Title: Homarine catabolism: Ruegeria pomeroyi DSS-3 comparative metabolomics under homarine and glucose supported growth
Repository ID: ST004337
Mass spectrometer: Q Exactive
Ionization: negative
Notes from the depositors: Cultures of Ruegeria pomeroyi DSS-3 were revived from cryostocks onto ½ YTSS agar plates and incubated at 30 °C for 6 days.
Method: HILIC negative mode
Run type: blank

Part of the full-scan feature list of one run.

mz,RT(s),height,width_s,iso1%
159.030,905,2.9e4,6,-
238.870,906,1.2e5,25,-
234.872,906,9.5e4,23,-
139.974,906,3.8e4,74,-
156.894,906,3.4e4,20,-
240.870,907,1.5e5,24,-
61.017,907,1.1e5,6,-
318.848,907,3.6e4,21,-
237.871,908,1.2e5,23,-
162.893,908,5.1e4,21,-
315.848,908,3.0e4,8,-
80.964,909,3.2e5,6,-
108.038,909,4.4e4,65,-
118.950,909,3.1e4,35,-
310.902,910,5.0e4,63,-
160.892,910,4.2e4,22,-
103.039,910,2.9e4,9,-
236.870,911,5.8e4,23,-
292.892,911,3.5e4,44,-
67.029,913,5.5e4,30,-
98.965,915,4.8e4,20,-
76.987,915,3.1e4,10,-
84.989,917,4.2e4,15,-
111.055,918,9.6e4,37,-
80.010,918,6.2e4,180,-
264.899,918,2.9e4,29,-
157.011,919,3.9e4,41,-
178.933,919,3.3e4,35,-
203.093,919,2.9e4,27,-
146.054,921,3.3e4,8,-
136.051,922,2.2e5,41,-
214.080,922,6.8e4,40,-
120.019,922,5.0e4,26,-
138.030,922,4.5e4,10,-
165.077,922,4.3e4,59,-
191.057,922,2.9e4,25,-
122.035,923,1.4e5,6,-
66.008,923,1.1e5,9,-
108.019,923,1.0e5,19,-
147.067,923,9.3e4,35,-
74.992,923,7.9e4,69,-
72.992,923,3.6e4,15,-
82.048,923,3.5e4,10,-
94.003,923,3.5e4,27,-
184.062,923,3.2e4,6,-
151.050,924,3.1e4,8,-
115.006,925,4.0e4,87,-
227.201,925,3.2e4,30,-
174.946,925,3.1e4,38,-
213.073,926,6.9e4,6,-
119.060,926,4.5e4,38,-
98.965,926,3.7e4,4,-
61.003,927,5.0e4,15,-
61.026,927,4.3e4,54,-
174.961,929,4.3e4,27,-
298.913,929,3.1e4,13,-
61.016,930,1.5e5,8,-
110.023,930,3.3e4,11,-
98.965,930,3.3e4,9,-
194.939,930,1.2e5,148,-
190.073,930,4.6e4,35,-
146.024,930,3.3e4,12,-
122.035,931,1.4e5,11,-
122.966,931,9.3e4,65,-
160.062,931,3.6e4,26,-
61.017,934,1.0e5,11,-
225.089,934,3.1e4,15,-
126.030,935,3.4e4,69,-
151.062,935,3.0e4,14,-
135.030,936,3.1e4,9,-
61.004,937,4.6e4,20,-
191.093,939,3.2e4,68,-
205.072,941,3.6e4,13,-
192.910,942,5.5e4,96,-
61.005,942,3.8e4,21,-
117.927,943,1.1e5,114,-
98.965,943,3.7e4,20,-
136.939,943,2.9e4,7,-
105.935,946,3.1e4,39,-
300.904,946,3.0e4,32,-
96.976,947,2.6e5,30,-
233.924,947,3.5e4,31,-
234.932,948,5.1e4,106,-
68.994,948,3.1e4,15,-
61.027,949,4.4e4,35,-
174.066,949,3.9e4,17,-
210.078,949,3.8e4,32,-
280.873,949,3.0e4,16,-
61.017,950,9.8e4,18,-
224.915,951,3.6e4,6,-
258.921,951,3.6e4,48,-
94.003,951,3.6e4,5,-
126.030,951,2.9e4,6,-
75.007,952,2.9e5,349,-
87.044,954,9.9e4,227,-
61.026,954,3.8e4,37,-
225.089,954,3.3e4,11,-
178.933,954,3.2e4,15,-
100.984,957,1.5e5,104,-
129.055,957,3.6e4,56,-
183.067,957,3.4e4,15,-
143.915,958,8.3e4,5,-
258.882,958,4.0e4,33,-
228.070,958,3.0e4,8,-
195.905,959,8.1e4,83,-
213.073,959,7.3e4,17,-
61.036,960,9.7e4,6,-
93.008,961,8.6e4,18,-
108.019,961,8.5e4,6,-
69.008,961,5.6e4,41,-
108.038,961,5.4e4,15,-
150.030,961,4.2e4,9,-
101.034,961,4.2e4,84,-
107.037,961,3.7e4,8,-
178.061,961,3.6e4,23,-
120.019,961,3.6e4,11,-
76.987,961,3.0e4,9,-
198.078,962,8.2e4,9,-
174.961,963,3.4e4,27,-
221.154,964,4.1e4,110,-
114.933,965,5.7e4,48,-
118.926,965,4.0e4,22,-
98.966,965,3.6e4,23,-
156.996,965,3.6e4,41,-
74.992,966,9.5e4,62,-
156.056,967,4.1e4,43,-
196.062,967,3.0e4,12,-
61.001,968,2.4e5,39,-
96.976,968,2.2e5,14,-
61.018,968,7.2e4,12,-
185.082,968,4.1e4,14,-
178.933,968,4.0e4,94,-
68.994,968,3.7e4,24,-
167.057,968,3.1e4,22,-
244.906,969,4.6e4,63,-
200.094,969,3.9e4,31,-
213.088,969,3.2e4,14,-
294.179,969,2.9e4,12,-
66.008,969,1.2e5,4,-
137.034,969,7.8e4,17,-
300.904,969,3.4e4,10,-
336.899,970,3.9e4,13,-
200.057,972,4.0e4,9,-
243.100,972,4.0e4,18,-
179.057,972,3.8e4,36,-
188.057,972,3.4e4,10,-
160.062,972,3.1e4,36,-
328.879,973,4.0e4,37,-
76.987,973,3.3e4,19,-
228.088,974,3.6e4,38,-
132.019,974,3.2e4,13,-
136.050,974,2.6e5,40,-
124.050,974,1.3e5,71,-
111.019,974,8.9e4,23,-
152.046,974,8.3e4,9,-
173.082,974,7.4e4,11,-
203.093,974,4.2e4,36,-
135.066,974,4.1e4,54,-
94.003,974,4.1e4,16,-
227.327,974,3.7e4,71,-
183.067,974,3.6e4,31,-
151.062,974,3.6e4,24,-
137.046,974,3.4e4,8,-
174.078,974,3.2e4,6,-
138.940,976,3.3e4,18,-
209.009,978,2.5e5,10,13
264.899,978,3.7e4,50,-
61.016,980,1.7e5,7,-
216.909,980,3.1e4,14,-
165.018,981,1.0e5,14,-
272.883,982,7.8e4,20,-
182.931,984,2.9e4,96,-
239.140,985,3.7e4,27,-
174.946,985,3.3e4,59,-
185.082,986,3.8e4,11,-
80.916,986,3.7e4,9,-
122.966,987,1.2e5,135,-
134.071,987,5.7e4,26,-
310.877,987,3.8e4,17,-
98.965,987,3.5e4,28,-
193.072,987,3.5e4,48,-
92.032,987,3.3e4,64,-
169.051,987,2.9e4,9,-
188.057,987,2.9e4,19,-
116.958,988,3.6e4,17,-
256.890,988,3.0e4,11,-
61.017,989,1.2e5,6,-
99.924,990,5.2e4,68,-
235.953,990,4.9e4,33,-
96.976,991,2.0e5,36,-
61.004,991,3.9e4,10,-
204.089,992,3.2e4,46,-
146.054,992,3.0e4,22,-
227.324,992,2.9e4,10,-
95.975,993,3.7e4,31,-
123.019,994,5.6e4,15,-
205.072,994,4.1e4,48,-
135.030,994,3.8e4,19,-
210.078,994,3.8e4,27,-
300.904,994,3.6e4,13,-
